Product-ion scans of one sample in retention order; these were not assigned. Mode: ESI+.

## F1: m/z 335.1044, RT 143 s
[
> 118.9952[50]
> 145.0224[61]
> 176.9841[56]
> 177.0400[80]
> 181.0368[86]
> 195.0495[74]
> 207.0545[130]
> 233.0793[91]
> 251.0779[49]
> 275.1102[149]
> 321.0349[47]
> 333.0773[55]
> 333.1144[999]
> 335.1012[711]
]

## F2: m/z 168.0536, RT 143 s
[
> 84.9612[246]
> 104.0303[44]
> 111.0203[53]
> 117.0374[105]
> 126.0415[172]
> 127.0419[52]
> 131.0787[45]
> 133.0186[44]
> 135.0456[47]
> 139.0490[358]
> 148.0536[86]
> 151.0129[42]
> 158.9727[57]
> 168.0533[999]
]

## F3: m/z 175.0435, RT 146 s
[
> 77.0025[91]
> 131.9329[81]
> 142.0388[110]
> 146.0422[255]
> 155.0475[375]
> 175.0439[999]
]

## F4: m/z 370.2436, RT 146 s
[
> 87.0451[53]
> 132.0865[34]
> 187.0057[34]
> 187.0574[36]
> 196.0606[33]
> 240.1450[38]
> 242.9324[49]
> 248.8972[46]
> 265.9395[34]
> 289.0440[34]
> 339.0040[48]
> 341.1653[53]
> 342.9451[37]
> 370.2432[999]
]

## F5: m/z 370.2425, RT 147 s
[
> 101.0587[60]
> 109.1026[53]
> 132.0999[43]
> 147.0596[71]
> 167.0084[43]
> 247.9069[44]
> 285.9474[50]
> 333.3323[57]
> 341.2367[43]
> 348.9903[46]
> 357.7086[59]
> 358.0034[59]
> 363.8540[55]
> 370.2439[999]
]

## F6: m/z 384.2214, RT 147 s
[
> 101.9925[102]
> 102.0087[66]
> 103.0364[69]
> 135.0010[72]
> 177.0162[72]
> 268.9798[78]
> 301.1548[75]
> 313.0004[78]
> 314.2075[72]
> 351.0211[156]
> 361.2542[108]
> 369.1732[84]
> 371.9653[75]
> 384.2244[999]
]

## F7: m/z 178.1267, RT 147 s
[
> 91.0522[287]
> 114.9668[342]
> 119.0467[999]
> 150.9828[287]
> 153.0543[328]
> 154.9418[411]
> 159.0102[370]
]

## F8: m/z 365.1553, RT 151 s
[
> 120.0835[30]
> 129.1243[34]
> 191.0456[37]
> 191.9669[27]
> 221.1351[30]
> 251.0110[23]
> 270.9565[24]
> 277.0930[51]
> 300.0814[24]
> 304.8713[64]
> 305.1597[194]
> 306.1606[34]
> 363.1624[999]
> 365.1560[790]
]

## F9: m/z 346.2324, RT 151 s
[
> 89.0587[414]
> 90.0625[37]
> 133.0846[475]
> 134.0874[42]
> 177.1127[204]
> 178.1147[40]
> 221.1362[69]
> 239.1464[34]
> 327.1997[999]
> 328.2035[425]
> 329.2035[43]
> 344.2300[52]
]

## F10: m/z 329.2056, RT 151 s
[
> 89.0587[999]
> 90.0634[56]
> 91.0717[29]
> 131.0713[30]
> 133.0852[919]
> 134.0870[141]
> 177.1113[348]
> 178.1137[65]
> 195.1190[36]
> 221.1377[103]
> 239.1487[72]
> 283.1729[49]
> 327.1997[783]
> 329.2093[57]
]

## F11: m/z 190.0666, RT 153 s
[
> 100.9897[14]
> 113.0361[15]
> 117.0382[11]
> 126.0441[76]
> 139.0511[135]
> 145.0147[19]
> 146.0395[35]
> 148.0554[49]
> 152.0560[17]
> 161.0634[218]
> 163.0256[32]
> 168.0555[42]
> 177.0403[18]
> 190.0662[999]
]

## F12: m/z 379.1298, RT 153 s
[
> 163.0261[31]
> 189.0413[41]
> 207.0534[55]
> 221.0667[36]
> 233.0697[62]
> 247.0836[23]
> 251.0785[80]
> 261.1311[27]
> 277.0938[120]
> 319.1355[205]
> 320.1402[29]
> 321.1214[62]
> 377.1414[999]
> 379.1291[865]
]

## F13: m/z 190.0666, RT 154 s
[
> 117.0396[14]
> 126.0421[63]
> 133.0127[11]
> 139.0500[131]
> 145.0168[54]
> 146.0403[32]
> 148.0563[48]
> 159.0282[21]
> 160.0674[11]
> 161.0635[321]
> 163.0301[23]
> 168.0536[65]
> 169.0356[10]
> 190.0667[999]
]

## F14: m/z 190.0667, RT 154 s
[
> 126.0429[95]
> 139.0520[122]
> 145.0185[17]
> 146.0358[14]
> 148.0557[66]
> 152.0616[14]
> 155.0478[32]
> 159.0474[14]
> 161.0627[299]
> 163.0258[18]
> 165.9429[12]
> 168.0494[38]
> 183.9778[12]
> 190.0665[999]
]

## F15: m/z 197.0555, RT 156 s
[
> 80.0010[63]
> 85.9345[82]
> 95.0247[65]
> 119.0829[48]
> 126.0429[74]
> 150.0573[48]
> 150.0904[74]
> 155.0486[126]
> 162.0624[55]
> 168.0275[65]
> 168.0539[554]
> 174.9703[44]
> 183.9037[40]
> 197.0555[999]
]

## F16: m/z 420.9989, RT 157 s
[
> 171.1141[100]
> 200.0367[91]
> 205.0142[161]
> 221.0224[161]
> 236.9906[131]
> 238.9855[241]
> 256.9955[107]
> 298.0000[88]
> 345.1666[116]
> 401.1403[104]
> 404.1536[91]
> 405.1732[210]
> 419.0018[999]
> 421.0029[688]
]

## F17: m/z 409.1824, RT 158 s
[
> 161.0671[18]
> 190.1330[28]
> 210.1400[15]
> 210.9517[14]
> 213.0730[58]
> 219.9830[13]
> 250.0514[14]
> 281.0957[13]
> 291.1488[17]
> 293.0336[14]
> 379.1122[14]
> 385.0380[14]
> 407.1872[424]
> 409.1824[999]
]

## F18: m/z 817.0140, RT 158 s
[
> 127.0425[36]
> 163.0168[62]
> 221.0165[75]
> 238.9850[67]
> 240.9815[59]
> 328.0097[35]
> 415.9884[118]
> 416.9891[164]
> 417.9928[137]
> 419.0022[999]
> 420.0080[81]
> 421.0017[895]
> 422.0067[150]
> 422.9992[164]
]

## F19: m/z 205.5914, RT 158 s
[
> 117.0405[111]
> 126.0436[100]
> 139.0508[281]
> 145.0164[215]
> 148.0198[49]
> 160.0550[62]
> 161.0645[846]
> 163.0285[170]
> 163.9404[51]
> 176.0659[54]
> 183.0781[999]
> 184.0798[117]
> 189.0430[154]
> 190.0500[54]
]

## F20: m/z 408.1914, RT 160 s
[
> 349.1825[589]
> 350.1854[98]
> 408.1915[999]
]

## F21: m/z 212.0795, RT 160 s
[
> 126.0411[30]
> 139.0505[148]
> 148.0573[67]
> 152.0602[33]
> 161.0642[223]
> 163.0269[25]
> 168.0528[36]
> 174.0706[31]
> 177.0574[14]
> 183.0768[252]
> 184.0777[13]
> 190.0655[18]
> 207.0539[44]
> 212.0798[999]
]

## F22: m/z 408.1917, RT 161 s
[
> 349.1829[549]
> 350.1859[98]
> 408.1923[999]
]

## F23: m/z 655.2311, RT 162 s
[
> 89.0583[67]
> 103.0380[121]
> 133.0853[114]
> 147.0654[42]
> 156.0099[174]
> 177.1104[72]
> 191.0910[34]
> 235.1166[25]
> 271.0308[234]
> 339.2005[31]
> 367.1971[30]
> 385.2065[999]
> 386.2112[180]
> 387.2128[32]
]

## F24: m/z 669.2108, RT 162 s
[
> 87.0420[35]
> 103.0378[213]
> 147.0624[41]
> 156.0105[524]
> 157.0121[38]
> 191.0915[68]
> 235.1153[30]
> 271.0306[999]
> 272.0323[95]
> 273.0269[59]
> 279.1431[32]
> 353.1815[141]
> 399.1861[576]
> 400.1902[110]
]

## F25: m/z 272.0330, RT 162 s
[
> 92.0481[151]
> 108.0435[187]
> 116.0267[46]
> 156.0100[999]
> 157.0130[84]
> 158.0066[43]
> 272.0341[66]
]

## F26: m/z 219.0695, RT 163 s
[
> 124.0480[70]
> 126.0420[122]
> 133.0329[70]
> 146.0409[185]
> 147.0346[62]
> 151.0245[52]
> 155.0497[75]
> 161.0651[114]
> 168.0547[225]
> 169.0556[63]
> 181.0353[54]
> 181.0635[67]
> 190.0671[297]
> 219.0703[999]
]

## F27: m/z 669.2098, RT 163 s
[
> 103.0366[113]
> 117.0365[36]
> 156.0089[373]
> 178.1120[33]
> 191.0919[70]
> 235.1149[119]
> 271.0301[999]
> 272.0338[74]
> 309.1433[35]
> 353.1803[121]
> 389.4734[45]
> 399.1851[579]
> 400.1869[208]
> 497.5499[38]
]

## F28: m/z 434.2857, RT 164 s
[
> 89.0589[398]
> 133.0847[403]
> 134.0889[27]
> 177.1110[163]
> 221.1369[52]
> 227.1036[49]
> 265.1635[23]
> 327.2007[36]
> 371.2260[35]
> 415.2526[999]
> 416.2563[197]
> 417.2593[46]
> 432.2796[294]
]

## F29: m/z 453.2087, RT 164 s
[
> 108.9727[9]
> 115.9571[8]
> 141.0914[9]
> 143.0043[9]
> 189.0396[11]
> 227.1022[9]
> 266.0514[8]
> 330.6900[9]
> 393.2133[29]
> 423.0117[8]
> 434.1758[9]
> 451.1211[9]
> 451.2127[330]
> 453.2079[999]
]

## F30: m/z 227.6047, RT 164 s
[
> 117.0385[63]
> 126.0443[86]
> 139.0529[103]
> 145.0155[255]
> 148.0546[87]
> 152.0546[49]
> 160.0506[41]
> 161.0653[518]
> 163.0271[247]
> 183.0776[410]
> 184.0796[79]
> 189.0406[200]
> 205.0892[999]
> 207.0538[368]
]

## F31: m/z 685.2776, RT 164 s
[
> 89.0570[105]
> 133.0837[198]
> 156.0102[111]
> 175.0982[28]
> 177.1103[160]
> 271.0324[172]
> 272.0393[44]
> 327.2098[20]
> 415.1320[20]
> 415.2535[999]
> 416.2568[303]
> 417.2598[55]
> 437.2407[23]
> 546.5963[22]
]

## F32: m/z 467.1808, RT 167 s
[
> 163.0261[22]
> 189.0423[54]
> 207.0518[32]
> 233.0687[62]
> 251.0792[45]
> 277.0936[29]
> 291.1092[19]
> 349.1792[21]
> 365.1456[25]
> 407.1885[106]
> 408.1962[34]
> 409.1691[21]
> 465.1938[571]
> 467.1808[999]
]

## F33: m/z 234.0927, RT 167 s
[
> 126.0434[51]
> 139.0508[101]
> 145.0157[35]
> 148.0561[45]
> 161.0643[197]
> 163.0276[31]
> 168.0529[61]
> 174.0702[54]
> 183.0770[240]
> 189.0418[37]
> 190.0660[27]
> 205.0898[237]
> 207.0520[48]
> 234.0927[999]
]

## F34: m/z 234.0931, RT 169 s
[
> 139.0512[100]
> 146.0399[40]
> 152.0593[29]
> 155.0457[30]
> 161.0639[297]
> 163.0272[34]
> 168.0525[61]
> 174.0718[39]
> 181.0611[26]
> 183.0787[215]
> 196.0900[30]
> 205.0913[219]
> 207.0529[39]
> 234.0925[999]
]

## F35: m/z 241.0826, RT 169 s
[
> 139.0504[97]
> 145.0180[90]
> 146.0392[77]
> 149.0282[67]
> 159.0458[106]
> 161.0634[132]
> 168.0535[73]
> 177.0419[89]
> 181.0647[132]
> 183.0743[87]
> 190.0670[196]
> 203.0777[76]
> 212.0822[71]
> 241.0827[999]
]

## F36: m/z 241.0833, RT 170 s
[
> 133.0863[80]
> 146.0435[126]
> 152.0603[134]
> 155.0450[254]
> 159.0504[225]
> 161.0630[258]
> 168.0538[137]
> 183.0795[137]
> 190.0675[104]
> 191.0872[80]
> 203.0752[165]
> 212.0789[336]
> 217.0941[119]
> 241.0829[999]
]

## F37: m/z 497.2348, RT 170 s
[
> 249.0424[9]
> 249.1162[20]
> 251.0790[8]
> 303.1096[9]
> 421.0385[9]
> 437.2382[30]
> 438.2386[13]
> 495.2412[384]
> 497.2351[999]
]

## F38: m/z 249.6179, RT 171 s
[
> 89.0581[85]
> 139.0505[138]
> 145.0174[193]
> 161.0636[323]
> 163.0266[155]
> 174.0732[83]
> 183.0749[254]
> 189.0418[338]
> 196.0845[76]
> 205.0897[365]
> 207.0519[325]
> 218.0964[76]
> 227.1024[999]
> 233.0686[408]
]

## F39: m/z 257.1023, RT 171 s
[
> 89.0601[122]
> 138.0312[228]
> 147.0364[196]
> 148.0353[89]
> 160.0482[113]
> 178.9995[95]
> 182.0595[184]
> 183.0757[93]
> 204.0715[124]
> 204.8587[112]
> 205.0904[93]
> 235.0863[90]
> 249.0396[171]
> 257.1027[999]
]

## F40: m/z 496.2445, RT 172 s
[
> 437.2353[608]
> 438.2390[110]
> 439.2417[24]
> 496.2440[999]
]

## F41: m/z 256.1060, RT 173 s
[
> 139.0492[53]
> 146.0402[55]
> 159.0484[42]
> 161.0627[154]
> 168.0540[78]
> 174.0721[57]
> 183.0772[144]
> 196.0858[48]
> 205.0898[136]
> 212.0831[31]
> 227.1022[87]
> 233.0686[41]
> 234.0912[35]
> 256.1061[999]
]

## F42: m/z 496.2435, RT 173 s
[
> 437.2356[515]
> 438.2390[95]
> 496.2442[999]
]

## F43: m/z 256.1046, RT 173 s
[
> 139.0512[67]
> 146.0401[61]
> 152.0585[58]
> 159.0488[37]
> 161.0632[119]
> 168.0544[49]
> 174.0720[72]
> 181.0624[38]
> 183.0765[135]
> 205.0899[175]
> 207.0541[44]
> 227.1039[100]
> 251.0798[38]
> 256.1056[999]
]

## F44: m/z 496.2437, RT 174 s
[
> 437.2352[620]
> 438.2395[117]
> 496.2440[999]
]

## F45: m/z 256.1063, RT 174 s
[
> 126.0422[39]
> 139.0515[51]
> 146.0398[75]
> 161.0640[128]
> 163.0254[34]
> 174.0710[45]
> 183.0769[158]
> 203.0732[43]
> 205.0901[160]
> 207.0547[35]
> 227.1026[87]
> 233.0652[52]
> 234.0934[35]
> 256.1065[999]
]

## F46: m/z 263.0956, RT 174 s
[
> 103.0398[94]
> 140.0283[87]
> 146.0408[181]
> 159.0453[175]
> 168.0539[166]
> 181.0610[152]
> 189.0485[102]
> 190.0646[110]
> 203.0735[199]
> 212.0804[190]
> 233.0703[82]
> 234.0917[120]
> 240.0944[135]
> 263.0973[999]
]

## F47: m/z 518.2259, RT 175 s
[
> 87.0428[29]
> 89.0586[340]
> 133.0847[354]
> 177.1112[175]
> 221.1376[50]
> 265.1627[36]
> 309.1886[28]
> 415.2540[21]
> 459.2794[28]
> 503.3058[999]
> 504.3109[148]
]

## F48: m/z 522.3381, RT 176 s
[
> 87.0434[31]
> 89.0588[408]
> 133.0846[429]
> 134.0886[27]
> 177.1111[213]
> 221.1368[71]
> 265.1640[48]
> 271.1301[125]
> 309.1896[35]
> 503.3062[999]
> 504.3090[217]
> 505.3113[52]
> 520.3324[937]
> 522.3382[49]
]

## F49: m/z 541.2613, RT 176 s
[
> 182.0834[7]
> 233.0647[6]
> 249.2583[5]
> 277.0971[6]
> 481.2689[6]
> 539.2639[47]
> 541.2623[999]
]

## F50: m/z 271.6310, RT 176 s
[
> 89.0585[145]
> 145.0147[271]
> 161.0644[431]
> 163.0263[240]
> 174.0729[127]
> 183.0771[315]
> 189.0422[388]
> 196.0847[193]
> 205.0907[331]
> 207.0535[482]
> 227.1043[494]
> 233.0698[506]
> 249.1166[999]
> 251.0798[407]
]

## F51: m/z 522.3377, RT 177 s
[
> 87.0432[39]
> 89.0588[459]
> 133.0848[469]
> 177.1107[222]
> 221.1369[80]
> 265.1629[46]
> 271.1293[134]
> 309.1894[33]
> 459.2787[30]
> 503.3056[999]
> 504.3091[210]
> 505.3109[53]
> 520.3323[909]
> 522.3378[52]
]

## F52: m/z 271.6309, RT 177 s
[
> 139.0509[74]
> 145.0168[198]
> 161.0627[266]
> 163.0275[207]
> 174.0710[140]
> 183.0772[243]
> 189.0421[244]
> 196.0845[111]
> 205.0913[125]
> 207.0532[284]
> 227.1043[286]
> 233.0678[309]
> 249.1165[999]
> 251.0797[414]
]

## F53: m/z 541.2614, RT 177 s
[
> 481.2621[130]
> 482.2644[30]
> 539.2670[999]
> 541.2657[95]
]

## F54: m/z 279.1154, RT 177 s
[
> 146.0398[332]
> 159.0488[372]
> 161.0653[453]
> 168.0529[501]
> 174.0720[304]
> 183.0753[471]
> 196.0862[363]
> 204.0722[293]
> 205.0911[638]
> 207.0505[292]
> 227.1025[800]
> 233.0707[295]
> 249.1172[410]
> 279.1189[999]
]

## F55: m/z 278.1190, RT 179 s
[
> 146.0406[157]
> 159.0485[73]
> 161.0638[135]
> 168.0525[119]
> 174.0728[98]
> 181.0615[77]
> 183.0776[203]
> 205.0899[183]
> 207.0513[69]
> 227.1034[142]
> 233.0700[89]
> 249.1165[106]
> 251.0774[81]
> 278.1196[999]
]

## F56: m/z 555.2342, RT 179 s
[
> 145.0160[28]
> 163.0265[21]
> 189.0426[56]
> 207.0530[45]
> 233.0686[54]
> 251.0778[46]
> 277.0930[36]
> 303.1098[17]
> 321.1213[12]
> 437.2359[14]
> 453.1994[20]
> 495.2399[35]
> 553.2460[231]
> 555.2336[999]
]

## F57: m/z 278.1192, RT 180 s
[
> 139.0509[56]
> 146.0410[71]
> 159.0492[82]
> 161.0641[111]
> 168.0544[94]
> 174.0720[88]
> 181.0616[80]
> 183.0757[123]
> 196.0858[85]
> 203.0746[68]
> 205.0904[107]
> 207.0522[70]
> 227.1037[105]
> 278.1193[999]
]

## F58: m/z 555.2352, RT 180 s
[
> 437.2346[43]
> 495.2408[128]
> 496.2421[28]
> 553.2467[999]
> 555.2377[379]
]

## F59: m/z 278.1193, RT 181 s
[
> 146.0416[90]
> 161.0637[124]
> 168.0532[120]
> 181.0644[40]
> 183.0791[84]
> 196.0866[74]
> 203.0731[40]
> 205.0894[65]
> 207.0551[40]
> 225.0868[60]
> 227.1030[86]
> 233.0680[36]
> 249.1173[103]
> 278.1199[999]
]

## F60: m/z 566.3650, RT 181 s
[
> 87.0434[27]
> 89.0588[349]
> 133.0847[336]
> 134.0881[29]
> 177.1116[153]
> 221.1380[46]
> 265.1633[27]
> 293.1423[94]
> 309.1893[23]
> 547.3323[672]
> 548.3361[168]
> 549.3375[38]
> 564.3591[999]
> 566.3660[66]
]

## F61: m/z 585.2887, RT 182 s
[
> 87.0432[5]
> 234.0736[6]
> 293.1463[6]
> 321.1195[7]
> 525.2850[12]
> 541.2405[6]
> 583.2935[87]
> 585.2885[999]
]

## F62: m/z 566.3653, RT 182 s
[
> 87.0430[24]
> 89.0589[318]
> 133.0850[334]
> 134.0883[22]
> 177.1112[140]
> 221.1363[50]
> 265.1643[31]
> 293.1429[72]
> 547.3326[654]
> 548.3367[163]
> 549.3377[40]
> 564.3590[999]
> 566.3632[54]
]

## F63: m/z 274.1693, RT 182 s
[
> 80.0543[387]
> 87.0438[59]
> 89.0584[999]
> 102.0661[94]
> 107.0668[70]
> 124.0789[237]
> 133.0848[809]
> 146.0925[142]
> 155.0972[292]
> 175.0979[54]
> 177.1115[280]
> 221.1337[57]
> 265.1619[50]
> 274.1710[168]
]

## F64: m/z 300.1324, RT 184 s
[
> 146.0405[76]
> 159.0477[48]
> 168.0541[96]
> 181.0613[76]
> 183.0774[69]
> 196.0853[39]
> 205.0898[72]
> 207.0531[38]
> 227.1044[44]
> 233.0666[43]
> 247.1003[38]
> 249.1161[67]
> 251.0789[43]
> 300.1337[999]
]

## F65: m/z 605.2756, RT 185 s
[
> 87.0429[32]
> 89.0585[289]
> 90.0610[18]
> 133.0848[282]
> 134.0917[12]
> 177.1107[97]
> 221.1348[36]
> 353.2177[15]
> 547.3406[13]
> 591.3585[330]
> 592.3603[49]
> 602.2796[13]
> 603.2531[14]
> 605.2761[999]
]

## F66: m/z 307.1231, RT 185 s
[
> 89.0597[185]
> 133.0344[100]
> 133.0833[181]
> 144.0764[144]
> 145.0182[101]
> 146.0409[260]
> 154.0285[217]
> 159.0497[136]
> 168.0562[166]
> 189.0471[129]
> 190.0706[133]
> 203.0724[215]
> 257.1030[111]
> 307.1235[999]
]

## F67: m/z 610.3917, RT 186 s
[
> 87.0430[26]
> 89.0589[257]
> 133.0849[267]
> 177.1113[108]
> 221.1373[30]
> 315.1565[23]
> 591.3591[443]
> 592.3615[127]
> 593.3635[25]
> 608.3857[999]
> 610.3911[65]
]

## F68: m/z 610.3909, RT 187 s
[
> 87.0425[23]
> 89.0587[272]
> 133.0849[277]
> 134.0889[22]
> 177.1107[109]
> 221.1373[32]
> 315.1567[28]
> 591.3591[441]
> 592.3624[126]
> 593.3638[29]
> 608.3857[999]
> 610.3903[59]
]

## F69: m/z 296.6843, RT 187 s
[
> 80.0539[212]
> 87.0422[80]
> 89.0585[999]
> 90.0625[73]
> 102.0673[286]
> 111.0723[64]
> 124.0801[213]
> 133.0855[839]
> 146.0925[133]
> 155.0988[290]
> 168.1042[36]
> 177.1114[377]
> 178.1137[33]
> 221.1379[76]
]

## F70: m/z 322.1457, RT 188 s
[
> 146.0413[73]
> 159.0486[64]
> 168.0538[112]
> 181.0616[96]
> 183.0763[41]
> 203.0744[80]
> 205.0909[41]
> 207.0540[42]
> 227.1041[55]
> 233.0683[45]
> 247.0997[63]
> 249.1167[39]
> 271.1280[58]
> 322.1463[999]
]

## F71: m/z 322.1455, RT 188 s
[
> 146.0408[87]
> 159.0492[63]
> 168.0527[100]
> 181.0616[57]
> 183.0755[40]
> 189.0416[42]
> 203.0751[72]
> 205.0892[54]
> 225.0870[58]
> 227.1039[49]
> 233.0692[40]
> 251.0765[39]
> 271.1292[90]
> 322.1454[999]
]

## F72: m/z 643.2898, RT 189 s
[
> 233.0688[40]
> 251.0791[21]
> 321.1169[22]
> 525.2921[54]
> 583.2937[155]
> 584.2983[72]
> 641.2975[963]
> 643.2916[999]
]

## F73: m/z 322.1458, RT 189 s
[
> 89.0577[46]
> 146.0394[74]
> 168.0539[177]
> 181.0621[67]
> 189.0447[65]
> 203.0736[83]
> 205.0928[48]
> 207.0552[50]
> 227.1040[77]
> 233.0667[52]
> 247.0990[55]
> 251.0793[61]
> 271.1290[102]
> 322.1451[999]
]

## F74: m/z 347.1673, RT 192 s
[
> 89.0593[6]
> 103.0351[10]
> 133.0840[15]
> 166.0849[6]
> 188.1056[8]
> 195.0610[6]
> 204.0721[5]
> 344.6606[15]
> 345.1613[25]
> 345.6555[10]
> 347.1674[999]
]

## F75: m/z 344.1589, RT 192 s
[
> 89.0583[132]
> 103.0372[82]
> 133.0849[58]
> 146.0409[66]
> 159.0473[77]
> 166.0919[60]
> 168.0534[118]
> 181.0613[157]
> 189.0439[51]
> 203.0739[97]
> 210.1163[55]
> 233.0667[66]
> 251.0808[59]
> 344.1585[999]
]

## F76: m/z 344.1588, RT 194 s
[
> 89.0580[105]
> 103.0375[149]
> 133.0852[129]
> 159.0508[47]
> 166.0870[75]
> 168.0535[108]
> 181.0600[93]
> 203.0713[164]
> 225.0863[60]
> 251.0794[80]
> 269.1188[57]
> 291.1241[49]
> 293.1427[87]
> 344.1574[999]
]

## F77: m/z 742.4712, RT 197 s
[
> 87.0428[41]
> 89.0587[184]
> 133.0848[224]
> 177.1117[92]
> 221.1354[21]
> 723.4358[202]
> 724.4451[56]
> 740.4641[999]
> 742.4696[81]
]

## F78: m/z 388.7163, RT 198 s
[
> 89.0584[999]
> 103.0378[850]
> 133.0845[622]
> 144.0765[327]
> 151.0654[232]
> 166.0895[471]
> 173.0777[304]
> 177.1106[351]
> 188.1018[456]
> 195.0923[322]
> 210.1164[268]
> 232.1289[307]
> 254.1434[264]
> 380.2047[468]
]

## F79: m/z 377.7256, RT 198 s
[
> 87.0427[228]
> 89.0590[999]
> 102.0659[183]
> 103.0375[869]
> 103.0744[230]
> 124.0798[168]
> 133.0848[930]
> 147.0639[148]
> 166.0910[260]
> 177.1108[718]
> 199.1238[221]
> 221.1362[255]
> 362.2227[168]
> 376.1662[205]
]

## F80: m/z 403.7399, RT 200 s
[
> 89.0583[999]
> 133.0845[743]
> 144.0765[364]
> 166.0896[246]
> 177.1116[316]
> 188.1023[446]
> 210.1172[410]
> 221.1376[338]
> 232.1284[298]
> 254.1430[171]
> 276.1548[172]
> 384.2382[276]
> 395.2262[551]
> 395.7280[224]
]

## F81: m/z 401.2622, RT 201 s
[
> 89.0582[999]
> 103.0380[330]
> 133.0842[621]
> 166.0880[295]
> 177.1116[454]
> 188.1030[269]
> 199.1213[219]
> 210.1140[204]
> 221.1379[163]
> 254.1425[136]
> 384.2370[396]
> 384.7390[163]
> 395.2283[137]
> 399.1768[292]
]

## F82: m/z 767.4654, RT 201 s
[
> 87.0415[215]
> 89.0589[551]
> 103.0370[315]
> 133.0836[676]
> 147.0616[138]
> 163.0943[198]
> 177.1178[133]
> 178.1072[145]
> 191.0913[138]
> 219.1226[230]
> 221.1347[165]
> 751.3976[280]
> 752.3986[153]
> 767.4689[999]
]

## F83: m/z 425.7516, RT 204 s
[
> 89.0588[817]
> 103.0369[415]
> 133.0839[999]
> 144.0752[204]
> 166.0912[397]
> 177.1098[312]
> 188.1030[585]
> 199.1250[177]
> 210.1166[336]
> 221.1395[186]
> 254.1425[275]
> 406.2502[211]
> 417.2400[477]
> 417.7432[178]
]

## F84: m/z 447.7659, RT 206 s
[
> 89.0585[999]
> 133.0852[819]
> 144.0762[299]
> 166.0888[386]
> 177.1119[360]
> 188.1012[500]
> 210.1157[429]
> 221.1372[187]
> 232.1288[175]
> 254.1450[339]
> 428.2655[267]
> 439.2578[843]
> 439.7541[296]
> 446.2140[330]
]

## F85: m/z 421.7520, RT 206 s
[
> 89.0583[999]
> 102.0673[240]
> 103.0377[769]
> 103.0741[260]
> 104.0423[200]
> 133.0852[680]
> 147.0654[185]
> 173.0761[245]
> 177.1109[465]
> 195.0932[197]
> 199.1263[334]
> 221.1354[299]
> 243.1518[283]
> 420.1914[212]
]

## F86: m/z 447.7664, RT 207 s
[
> 89.0591[999]
> 133.0845[815]
> 144.0773[376]
> 166.0895[524]
> 177.1112[642]
> 188.1037[425]
> 195.0880[208]
> 210.1157[450]
> 232.1304[290]
> 254.1396[323]
> 276.1594[179]
> 436.7731[205]
> 439.2546[513]
> 439.7589[297]
]

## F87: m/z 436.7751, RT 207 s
[
> 87.0429[300]
> 89.0591[950]
> 102.0660[191]
> 103.0350[218]
> 133.0842[999]
> 144.0723[135]
> 155.0974[318]
> 166.0889[154]
> 177.1112[751]
> 188.1024[188]
> 199.1234[290]
> 221.1398[406]
> 428.2630[120]
> 435.2201[589]
]

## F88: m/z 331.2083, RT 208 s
[
> 133.0914[69]
> 173.0065[58]
> 175.0104[28]
> 227.0597[30]
> 241.0759[43]
> 273.1758[52]
> 296.1890[33]
> 308.2191[31]
> 311.0470[42]
> 313.7247[54]
> 329.1111[30]
> 329.1530[63]
> 329.1937[126]
> 331.2098[999]
]

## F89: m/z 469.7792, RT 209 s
[
> 89.0580[999]
> 133.0851[840]
> 144.0770[290]
> 166.0906[368]
> 177.1105[370]
> 188.1030[414]
> 199.1289[207]
> 210.1166[311]
> 232.1305[228]
> 254.1391[239]
> 450.2709[175]
> 450.7718[198]
> 461.2651[780]
> 461.7712[350]
]

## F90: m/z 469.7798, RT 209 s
[
> 89.0578[727]
> 131.0715[185]
> 133.0849[867]
> 144.0751[254]
> 166.0905[374]
> 177.1115[734]
> 188.1040[999]
> 210.1131[390]
> 232.1248[251]
> 254.1460[231]
> 450.2735[369]
> 461.2650[517]
> 461.7746[734]
> 468.2275[201]
]

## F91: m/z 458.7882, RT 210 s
[
> 80.0550[107]
> 89.0587[815]
> 103.0377[388]
> 117.0890[116]
> 124.0792[127]
> 133.0836[999]
> 155.1025[130]
> 177.1118[552]
> 188.0986[111]
> 210.1183[223]
> 221.1373[307]
> 243.1515[116]
> 450.2811[159]
> 457.2332[815]
]

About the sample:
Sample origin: Homo sapiens
Mass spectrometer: maXis impact HD
Study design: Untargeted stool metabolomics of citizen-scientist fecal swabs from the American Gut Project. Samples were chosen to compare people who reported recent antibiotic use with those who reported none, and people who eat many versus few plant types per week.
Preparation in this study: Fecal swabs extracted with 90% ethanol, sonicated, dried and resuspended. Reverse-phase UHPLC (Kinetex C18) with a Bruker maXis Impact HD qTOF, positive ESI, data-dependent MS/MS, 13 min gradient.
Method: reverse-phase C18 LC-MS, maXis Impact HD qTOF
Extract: 90% ethanol-water
Material: stool (fecal swab)
Study: American Gut Phase 1 - Metabolomics
